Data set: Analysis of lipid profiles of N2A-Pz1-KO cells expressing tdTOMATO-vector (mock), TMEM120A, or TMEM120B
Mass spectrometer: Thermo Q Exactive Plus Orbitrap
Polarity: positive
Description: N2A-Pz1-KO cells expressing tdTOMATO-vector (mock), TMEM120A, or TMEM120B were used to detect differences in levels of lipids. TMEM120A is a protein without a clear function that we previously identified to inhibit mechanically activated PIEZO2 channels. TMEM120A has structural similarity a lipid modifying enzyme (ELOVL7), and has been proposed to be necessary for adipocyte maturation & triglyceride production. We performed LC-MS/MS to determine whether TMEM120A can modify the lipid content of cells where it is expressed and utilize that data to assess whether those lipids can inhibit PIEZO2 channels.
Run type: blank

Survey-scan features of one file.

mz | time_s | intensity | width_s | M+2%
414.220 | 737 | 3.0e4 | 9 | -
310.230 | 737 | 2.5e4 | 45 | -
399.235 | 737 | 2.0e4 | 9 | -
442.425 | 737 | 1.9e4 | 7 | -
442.337 | 737 | 1.6e4 | 7 | -
357.299 | 737 | 1.6e4 | 8 | -
305.264 | 737 | 1.5e4 | 4 | -
481.292 | 738 | 4.2e4 | 12 | -
468.477 | 738 | 4.1e4 | 24 | -
467.325 | 738 | 4.1e4 | 9 | -
475.382 | 738 | 3.2e4 | 10 | -
385.346 | 738 | 2.3e4 | 11 | -
314.341 | 738 | 1.9e4 | 20 | -
517.211 | 738 | 1.9e4 | 6 | -
372.256 | 738 | 1.9e4 | 3 | -
327.078 | 738 | 1.6e4 | 8 | -
413.417 | 738 | 1.6e4 | 7 | -
410.347 | 738 | 1.5e4 | 11 | -
343.131 | 738 | 1.4e4 | 5 | -
420.404 | 738 | 4.0e4 | 15 | -
371.101 | 738 | 2.9e4 | 8 | -
301.177 | 738 | 2.0e4 | 115 | -
706.067 | 738 | 1.8e4 | 41 | -
450.255 | 738 | 1.6e4 | 8 | -
392.227 | 738 | 1.5e4 | 31 | -
790.160 | 738 | 1.4e4 | 9 | -
391.354 | 739 | 2.5e4 | 23 | -
315.252 | 739 | 1.5e4 | 3 | -
350.217 | 739 | 2.2e4 | 29 | -
456.864 | 739 | 1.7e4 | 20 | -
392.264 | 740 | 3.1e4 | 20 | -
310.201 | 740 | 2.0e4 | 44 | -
317.324 | 740 | 1.6e4 | 3 | -
670.241 | 741 | 3.3e4 | 10 | -
595.945 | 741 | 3.0e4 | 7 | -
351.325 | 741 | 1.7e4 | 20 | -
349.180 | 741 | 1.6e4 | 4 | -
381.276 | 741 | 1.6e4 | 6 | -
377.345 | 741 | 1.3e4 | 12 | -
564.916 | 741 | 1.3e4 | 3 | -
405.333 | 742 | 2.4e4 | 26 | -
579.926 | 742 | 2.0e4 | 4 | -
626.969 | 742 | 1.9e4 | 12 | -
382.279 | 742 | 1.8e4 | 7 | -
426.306 | 742 | 1.8e4 | 7 | -
305.244 | 742 | 1.7e4 | 4 | -
452.321 | 742 | 1.4e4 | 17 | -
460.426 | 742 | 1.4e4 | 8 | -
508.581 | 742 | 2.7e4 | 12 | -
357.336 | 743 | 3.3e4 | 10 | -
437.359 | 743 | 2.5e4 | 14 | -
349.215 | 743 | 2.3e4 | 65 | -
436.399 | 743 | 2.1e4 | 17 | -
318.191 | 743 | 2.0e4 | 17 | -
583.921 | 743 | 1.7e4 | 7 | -
395.313 | 743 | 1.8e4 | 11 | -
432.280 | 743 | 1.7e4 | 21 | -
321.184 | 743 | 1.6e4 | 7 | -
448.290 | 743 | 1.3e4 | 8 | -
400.378 | 744 | 3.7e4 | 64 | -
376.318 | 744 | 2.1e4 | 9 | -
593.905 | 744 | 2.0e4 | 11 | -
363.195 | 744 | 1.6e4 | 7 | -
600.467 | 744 | 1.5e4 | 8 | -
370.295 | 744 | 1.4e4 | 8 | -
373.219 | 744 | 1.4e4 | 21 | -
526.482 | 744 | 1.4e4 | 7 | -
305.251 | 744 | 1.9e4 | 35 | -
726.529 | 744 | 1.8e4 | 5 | -
523.445 | 744 | 1.4e4 | 4 | -
422.325 | 745 | 3.2e4 | 31 | -
712.513 | 745 | 3.1e4 | 13 | -
778.631 | 745 | 2.1e4 | 13 | -
340.320 | 745 | 1.4e4 | 5 | -
642.435 | 745 | 3.9e4 | 10 | -
397.367 | 745 | 2.3e4 | 82 | -
363.229 | 746 | 2.1e4 | 11 | -
309.203 | 746 | 1.5e4 | 13 | -
326.268 | 746 | 1.5e4 | 20 | -
426.263 | 746 | 1.4e4 | 7 | -
554.193 | 746 | 1.4e4 | 4 | -
433.365 | 747 | 1.5e4 | 18 | -
457.271 | 747 | 3.0e4 | 21 | -
329.283 | 747 | 1.7e4 | 7 | -
396.331 | 747 | 1.7e4 | 34 | -
590.597 | 747 | 1.6e4 | 12 | -
376.378 | 747 | 1.6e4 | 11 | -
357.355 | 747 | 1.4e4 | 6 | -
366.372 | 747 | 1.4e4 | 10 | -
326.341 | 748 | 2.2e4 | 9 | -
302.196 | 748 | 1.7e4 | 29 | -
610.576 | 748 | 1.6e4 | 9 | -
372.256 | 748 | 1.5e4 | 23 | -
325.220 | 748 | 1.3e4 | 8 | -
412.378 | 748 | 1.5e4 | 6 | -
688.178 | 749 | 3.0e4 | 12 | -
547.438 | 749 | 2.4e4 | 13 | -
337.329 | 749 | 1.7e4 | 13 | -
354.248 | 749 | 1.6e4 | 9 | -
442.337 | 749 | 1.5e4 | 15 | -
